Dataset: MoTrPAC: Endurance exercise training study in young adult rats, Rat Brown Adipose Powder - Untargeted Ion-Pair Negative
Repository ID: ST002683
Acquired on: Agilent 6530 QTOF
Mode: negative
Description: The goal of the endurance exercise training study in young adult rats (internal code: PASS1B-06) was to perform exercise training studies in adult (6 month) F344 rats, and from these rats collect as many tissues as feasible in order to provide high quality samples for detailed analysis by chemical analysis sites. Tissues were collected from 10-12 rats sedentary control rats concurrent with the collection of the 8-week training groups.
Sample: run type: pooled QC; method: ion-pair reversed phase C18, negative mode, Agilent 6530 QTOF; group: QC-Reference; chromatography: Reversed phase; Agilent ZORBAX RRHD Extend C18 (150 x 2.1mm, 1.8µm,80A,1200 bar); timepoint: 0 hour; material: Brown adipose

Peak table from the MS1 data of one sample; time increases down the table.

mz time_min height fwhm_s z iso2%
449.091 6.63 5.0e3 7 - -
116.051 6.63 4.3e3 5 - -
315.096 6.63 4.2e3 6 - -
323.041 6.63 4.2e3 7 - -
225.065 6.63 4.2e3 8 - -
259.022 6.63 4.2e3 19 - -
117.929 6.63 4.1e3 20 - -
116.972 6.63 3.9e3 12 - -
119.947 6.63 3.8e3 8 - -
511.157 6.63 3.8e3 6 - -
567.069 6.63 3.7e3 8 - -
487.107 6.63 3.5e3 7 - -
485.068 6.63 3.4e3 7 - -
399.026 6.63 3.3e3 8 - -
649.211 6.63 3.1e3 4 - -
343.000 6.63 3.0e3 7 - -
409.167 6.63 3.0e3 6 - -
531.095 6.63 3.0e3 7 - -
473.084 6.63 2.7e3 5 - -
391.082 6.63 2.7e3 6 - -
619.032 6.63 2.5e3 8 - -
537.035 6.63 2.4e3 7 - -
469.027 6.63 2.3e3 17 - -
489.106 6.63 2.2e3 5 - -
389.070 6.63 2.2e3 10 - -
513.152 6.63 2.1e3 4 - -
499.067 6.63 2.1e3 7 - -
463.088 6.63 1.9e3 5 - -
407.173 6.65 6.6e3 6 - -
263.037 6.65 5.7e3 7 - -
307.068 6.65 5.3e3 7 - -
301.052 6.65 4.0e3 14 - -
271.037 6.65 3.5e3 4 - -
543.050 6.65 3.3e3 9 - -
419.030 6.65 3.2e3 6 - -
522.971 6.65 3.2e3 19 - -
421.018 6.65 3.1e3 8 - -
337.027 6.65 2.9e3 7 - -
519.057 6.65 2.7e3 7 - -
383.050 6.65 2.6e3 8 - -
465.056 6.65 2.5e3 11 - -
527.072 6.65 2.5e3 6 - -
321.016 6.65 2.2e3 5 - -
680.972 6.65 1.9e3 7 - -
547.047 6.65 1.9e3 5 - -
507.077 6.65 1.8e3 5 - -
483.025 6.67 3.1e3 16 - -
649.075 6.67 2.4e3 5 - -
643.055 6.67 2.1e3 7 - -
602.999 6.67 2.0e3 14 - -
505.002 6.68 6.2e3 21 - -
305.023 6.68 6.2e3 20 - -
498.984 6.68 6.0e3 20 - -
387.025 6.68 4.8e3 19 - -
480.984 6.68 4.7e3 22 - -
598.960 6.68 3.0e3 16 - -
587.006 6.68 3.0e3 16 - -
131.945 6.68 2.7e3 21 - -
405.099 6.68 2.4e3 5 - -
622.975 6.68 2.2e3 15 - -
114.935 6.68 2.0e3 17 - -
160.999 6.70 5.7e3 4 - -
464.989 6.70 3.2e3 10 - -
400.976 6.70 3.1e3 13 - -
329.113 6.70 3.0e3 6 - -
540.970 6.70 2.9e3 19 - -
216.854 6.70 2.6e3 14 - -
482.973 6.70 2.5e3 14 - -
442.979 6.70 2.5e3 13 - -
368.154 6.70 2.4e3 23 - -
320.971 6.70 2.4e3 6 - -
476.954 6.70 2.4e3 11 - -
131.916 6.70 1.9e3 21 - -
346.296 6.72 4.8e3 23 - -
516.961 6.72 3.8e3 13 - -
458.972 6.72 2.8e3 4 - -
223.020 6.72 2.6e3 22 - -
371.008 6.72 2.3e3 13 - -
300.009 6.72 2.1e3 20 - -
582.959 6.72 1.9e3 7 - -
410.932 6.73 3.0e3 6 - -
494.933 6.73 2.1e3 9 - -
412.927 6.73 1.9e3 7 - -
560.947 6.73 1.9e3 12 - -
374.923 6.73 1.7e3 7 - -
514.985 6.75 6.9e3 10 - -
335.013 6.75 6.7e3 6 - -
440.986 6.75 5.9e3 4 - -
463.012 6.75 5.5e3 21 - -
390.933 6.75 4.1e3 6 - -
580.987 6.75 4.0e3 21 - -
290.966 6.75 4.0e3 7 - -
566.959 6.75 3.6e3 4 - -
556.971 6.75 3.3e3 20 - -
392.929 6.75 3.3e3 6 - -
283.020 6.75 3.2e3 7 - -
596.989 6.75 3.0e3 9 - -
464.927 6.75 2.8e3 5 - -
397.080 6.75 2.8e3 7 - -
308.931 6.75 2.7e3 6 - -
372.962 6.75 2.7e3 7 - -
326.934 6.75 2.6e3 5 - -
277.181 6.75 2.3e3 19 - -
288.944 6.75 2.2e3 4 - -
404.035 6.75 2.2e3 5 - -
460.911 6.75 2.2e3 4 - -
464.054 6.75 2.0e3 5 - -
459.041 6.75 1.8e3 5 - -
638.966 6.75 1.8e3 7 - -
572.968 6.75 1.7e3 6 - -
78.960 6.77 7.9e3 7 - -
494.045 6.77 6.3e3 6 1 -
382.052 6.77 6.2e3 6 1 -
286.949 6.77 4.4e3 6 - -
422.956 6.77 3.9e3 7 - -
310.925 6.77 3.7e3 6 - -
656.969 6.77 2.9e3 6 - -
398.943 6.77 2.7e3 4 - -
399.981 6.77 2.3e3 18 - -
324.942 6.77 2.2e3 4 - -
358.006 6.77 2.2e3 6 - -
384.918 6.77 1.8e3 12 - -
534.921 6.77 1.8e3 9 - -
477.008 6.78 6.9e3 9 - -
401.022 6.78 5.4e3 10 - -
228.966 6.78 4.7e3 6 - -
506.999 6.78 3.8e3 9 - -
552.989 6.78 3.1e3 5 - -
491.032 6.80 7.1e3 5 - -
373.025 6.80 6.7e3 7 - -
330.976 6.80 6.4e3 5 - -
352.956 6.80 5.0e3 8 - -
485.017 6.80 4.9e3 7 - -
319.018 6.80 4.2e3 6 - -
499.055 6.80 4.0e3 5 - -
354.995 6.80 3.4e3 9 - -
611.044 6.80 3.3e3 8 - -
431.044 6.80 3.3e3 10 - -
475.002 6.80 3.2e3 7 - -
402.973 6.80 3.0e3 11 - -
455.030 6.80 2.8e3 5 - -
313.002 6.80 2.8e3 4 - -
419.020 6.80 2.3e3 6 - -
587.020 6.80 2.2e3 7 - -
403.033 6.80 2.2e3 4 - -
508.079 6.80 2.1e3 4 - -
194.938 6.80 2.0e3 8 - -
300.985 6.82 6.6e3 5 - -
160.999 6.82 6.5e3 5 - -
426.077 6.82 6.3e3 5 - -
471.040 6.82 5.7e3 4 - -
583.032 6.82 5.7e3 4 - -
382.989 6.82 5.6e3 5 - -
457.003 6.82 5.6e3 6 - -
220.977 6.82 5.5e3 5 - -
385.020 6.82 4.8e3 5 - -
320.967 6.82 4.4e3 5 - -
561.049 6.82 4.3e3 4 - -
473.064 6.82 3.7e3 7 - -
549.094 6.82 3.6e3 4 - -
543.011 6.82 3.0e3 9 - -
482.103 6.82 3.0e3 5 - -
284.990 6.82 3.0e3 4 - -
287.027 6.82 3.0e3 4 - -
215.054 6.82 2.7e3 4 - -
503.003 6.82 2.6e3 10 - -
461.002 6.82 2.2e3 10 - -
631.039 6.82 2.0e3 7 - -
625.012 6.82 2.0e3 8 - -
393.075 6.83 7.5e3 4 - -
265.004 6.83 7.2e3 4 - -
427.014 6.83 6.1e3 5 - -
495.078 6.83 5.7e3 4 - -
347.009 6.83 4.8e3 5 - -
511.047 6.83 4.4e3 4 - -
447.000 6.83 4.4e3 6 - -
267.045 6.83 3.5e3 4 - -
448.994 6.83 3.3e3 4 1 -
429.010 6.83 2.3e3 8 - -
478.983 6.83 2.1e3 9 - -
573.027 6.83 2.1e3 5 - -
475.994 6.87 4.8e3 5 - -
366.996 6.87 3.8e3 9 - -
267.003 6.87 2.0e3 6 - -
669.975 6.88 2.7e3 6 - -
630.018 6.88 2.7e3 4 - -
441.930 6.88 2.4e3 4 - -
754.980 6.90 6.2e3 4 - -
653.004 6.90 4.4e3 6 - -
1158.017 6.90 2.7e3 4 - -
435.018 6.95 2.9e3 5 - -
440.056 6.95 2.8e3 5 - -
481.989 6.95 2.7e3 4 - -
590.032 6.95 2.6e3 4 - -
171.007 6.95 2.4e3 16 - -
999.919 6.98 5.1e3 4 - -
288.120 6.98 2.9e3 6 - -
446.097 6.98 1.9e3 7 - -
99.926 7.00 2.9e3 18 - -
78.960 7.00 2.5e3 15 - -
290.956 7.00 2.1e3 14 - -
134.895 7.02 4.1e3 16 - -
96.970 7.02 3.1e3 20 - -
117.929 7.02 2.8e3 52 - -
350.109 7.03 3.0e3 5 - -
399.978 7.03 2.5e3 11 - -
476.961 7.03 2.5e3 30 - -
499.987 7.03 2.1e3 33 - -
372.958 7.03 1.9e3 7 - -
236.948 7.03 1.8e3 13 - -
368.154 7.05 2.7e3 25 - -
350.977 7.05 2.0e3 15 - -
242.965 7.05 2.0e3 15 - -
392.967 7.07 4.3e3 35 - -
334.978 7.07 3.5e3 34 - -
346.297 7.07 3.5e3 51 - -
201.906 7.07 2.7e3 20 - -
282.959 7.07 2.2e3 22 - -
408.984 7.07 2.0e3 13 - -
176.989 7.08 4.3e3 33 - -
229.012 7.08 3.5e3 13 - -
540.971 7.08 3.4e3 33 - -
546.989 7.08 3.3e3 13 - -
313.988 7.08 2.5e3 10 - -
382.990 7.08 2.4e3 13 - -
490.987 7.08 2.2e3 21 - -
136.892 7.08 2.0e3 14 - -
394.957 7.08 1.9e3 7 - -
237.972 7.08 1.9e3 12 - -
356.988 7.08 1.7e3 9 - -
522.969 7.10 4.5e3 13 - -
600.956 7.10 2.7e3 18 - -
464.989 7.10 2.6e3 23 - -
311.015 7.10 2.2e3 14 - -
442.968 7.10 2.1e3 20 - -
484.973 7.10 2.1e3 24 - -
534.919 7.10 2.0e3 30 - -
492.946 7.10 1.8e3 21 - -
458.952 7.10 1.8e3 11 - -
296.903 7.10 1.8e3 18 - -
347.012 7.12 6.0e3 11 - -
434.952 7.12 4.1e3 34 - -
343.970 7.12 3.9e3 11 - -
276.942 7.12 3.2e3 21 - -
518.951 7.12 2.9e3 29 - -
600.949 7.12 2.8e3 14 - -
506.002 7.12 2.7e3 15 - -
436.947 7.12 2.3e3 24 - -
494.932 7.12 2.2e3 19 - -
448.998 7.12 2.0e3 8 - -
416.981 7.13 5.5e3 36 - -
400.980 7.13 5.0e3 23 - -
456.995 7.13 5.0e3 53 - -
318.976 7.13 3.4e3 24 - -
628.991 7.13 2.6e3 12 - -
574.946 7.13 2.2e3 13 - -
394.962 7.13 2.1e3 51 - -
374.930 7.13 2.1e3 31 - -
606.976 7.13 1.9e3 8 - -
421.017 7.13 1.9e3 4 - -
192.960 7.13 1.8e3 13 - -
215.025 7.15 2.7e3 4 - -
558.953 7.15 2.5e3 27 - -
210.929 7.15 2.0e3 21 - -
497.001 7.15 1.9e3 10 - -
698.078 7.20 7.5e3 7 1 38
726.042 7.20 6.6e3 6 1 -
782.060 7.20 5.0e3 7 - -
468.129 7.20 4.7e3 6 - -
638.023 7.20 4.3e3 8 1 -
955.117 7.20 4.0e3 4 - -
892.121 7.20 3.2e3 5 - -
730.089 7.20 2.7e3 6 - -
932.632 7.20 2.7e3 4 2 -
778.041 7.20 2.3e3 6 - -
902.090 7.20 2.2e3 6 - -
965.604 7.20 2.2e3 5 - -
551.042 7.20 2.1e3 12 - -
826.107 7.20 2.1e3 7 - -
800.024 7.20 2.1e3 7 - -
955.619 7.20 2.0e3 4 - -
718.021 7.20 2.0e3 6 - -
834.114 7.20 1.9e3 5 - -
1026.630 7.20 1.8e3 4 2 -
1024.119 7.20 1.8e3 5 - -
808.044 7.20 1.7e3 6 - -
119.947 7.22 6.8e3 9 - -
576.032 7.22 5.9e3 7 1 54
601.079 7.22 5.5e3 6 2 -
802.035 7.22 4.5e3 6 1 -
603.047 7.22 3.9e3 6 - -
673.092 7.22 3.4e3 6 2 -
559.028 7.22 3.4e3 4 - -
1012.631 7.22 3.3e3 5 2 -
820.091 7.22 3.1e3 6 - -
655.995 7.22 3.0e3 6 - -
1023.622 7.22 2.9e3 6 - -
766.087 7.22 2.8e3 6 - -
842.075 7.22 2.5e3 6 - -
962.597 7.22 2.4e3 6 2 -
681.075 7.22 1.9e3 5 - -
1064.625 7.22 1.8e3 5 2 -
121.945 7.23 2.5e3 8 - -
829.082 7.23 2.4e3 6 - -
657.991 7.23 2.3e3 6 - -
816.036 7.23 1.7e3 6 - -
804.045 7.23 1.7e3 6 - -
382.983 7.25 2.0e3 10 - -
316.979 7.27 7.4e3 52 1 -
235.979 7.27 2.2e3 24 - -
458.964 7.27 1.8e3 14 - -
516.956 7.28 6.1e3 34 - -
474.969 7.28 4.9e3 52 - -
443.944 7.28 2.5e3 7 - -
640.950 7.28 2.3e3 32 - -
501.960 7.30 2.9e3 16 - -
510.942 7.30 2.0e3 11 - -
419.956 7.31 2.4e3 52 - -
589.978 7.31 1.9e3 31 - -
319.954 7.33 2.3e3 33 - -
225.928 7.33 2.3e3 6 - -
322.045 7.35 7.6e3 8 - -
507.976 7.35 3.9e3 15 - -
222.953 7.35 3.9e3 10 - -
237.952 7.35 3.6e3 17 - -
483.965 7.35 2.9e3 18 - -
179.963 7.35 2.0e3 33 - -
237.972 7.35 1.9e3 10 - -
425.973 7.36 5.3e3 17 - -
510.947 7.36 2.1e3 9 - -
428.948 7.36 1.8e3 17 - -
583.960 7.38 2.6e3 15 - -
481.983 7.38 2.2e3 11 - -
616.930 7.38 2.0e3 8 - -
358.956 7.40 2.5e3 5 - -
426.026 7.40 2.0e3 7 - -
131.946 7.41 3.9e3 9 - -
556.970 7.41 3.7e3 50 - -
562.981 7.41 3.5e3 17 - -
173.014 7.41 2.4e3 11 - -
508.984 7.41 1.8e3 6 - -
494.927 7.41 1.8e3 8 - -
598.959 7.43 4.3e3 35 - -
258.993 7.43 3.7e3 10 - -
424.001 7.43 3.5e3 16 - -
119.948 7.43 3.3e3 8 - -
574.957 7.43 1.9e3 32 - -
638.976 7.43 1.9e3 5 - -
627.015 7.43 1.8e3 9 - -
412.929 7.43 1.8e3 8 - -
114.935 7.43 1.8e3 29 - -
468.959 7.43 1.7e3 11 - -
710.994 7.43 1.7e3 7 - -
669.004 7.45 2.0e3 15 - -
538.999 7.46 2.9e3 19 - -
484.977 7.46 2.2e3 11 - -
518.960 7.48 2.9e3 8 - -
508.976 7.48 2.6e3 8 - -
606.976 7.48 2.4e3 18 - -
560.946 7.48 2.2e3 11 - -
113.023 7.50 5.7e3 6 - -
548.992 7.50 3.6e3 6 - -
542.970 7.50 2.2e3 7 - -
486.964 7.50 1.7e3 14 - -
187.982 7.51 7.1e3 6 - -
342.997 7.51 4.9e3 7 - -
103.005 7.51 3.9e3 6 - -
349.013 7.51 3.7e3 6 - -
442.972 7.51 3.5e3 21 - -
115.997 7.51 3.4e3 7 - -
431.013 7.51 3.0e3 5 - -
415.009 7.51 2.8e3 6 - -
384.987 7.51 2.8e3 7 - -
507.001 7.51 2.7e3 10 - -
360.973 7.51 2.7e3 6 - -
568.968 7.51 2.5e3 5 - -
271.012 7.51 2.5e3 5 - -
500.984 7.51 1.9e3 5 - -
426.982 7.51 1.8e3 16 - -
229.013 7.53 6.9e3 11 - -
355.005 7.53 5.6e3 4 - -
189.009 7.53 5.1e3 6 - -
425.000 7.53 4.6e3 8 - -
466.992 7.53 3.8e3 8 - -
244.999 7.53 3.5e3 10 - -
169.013 7.53 3.5e3 12 - -
524.976 7.53 3.2e3 19 - -
185.007 7.53 3.1e3 6 - -
339.009 7.53 2.8e3 7 - -
439.979 7.53 2.3e3 4 - -
444.973 7.53 2.2e3 9 - -
513.018 7.53 2.1e3 6 - -
590.985 7.53 2.0e3 11 - -
344.978 7.53 1.9e3 8 - -
534.984 7.53 1.9e3 4 - -
526.976 7.53 1.9e3 8 - -
87.010 7.55 6.8e3 8 - -
171.987 7.55 5.6e3 10 - -
311.017 7.55 4.6e3 12 - -
313.990 7.55 3.8e3 12 - -
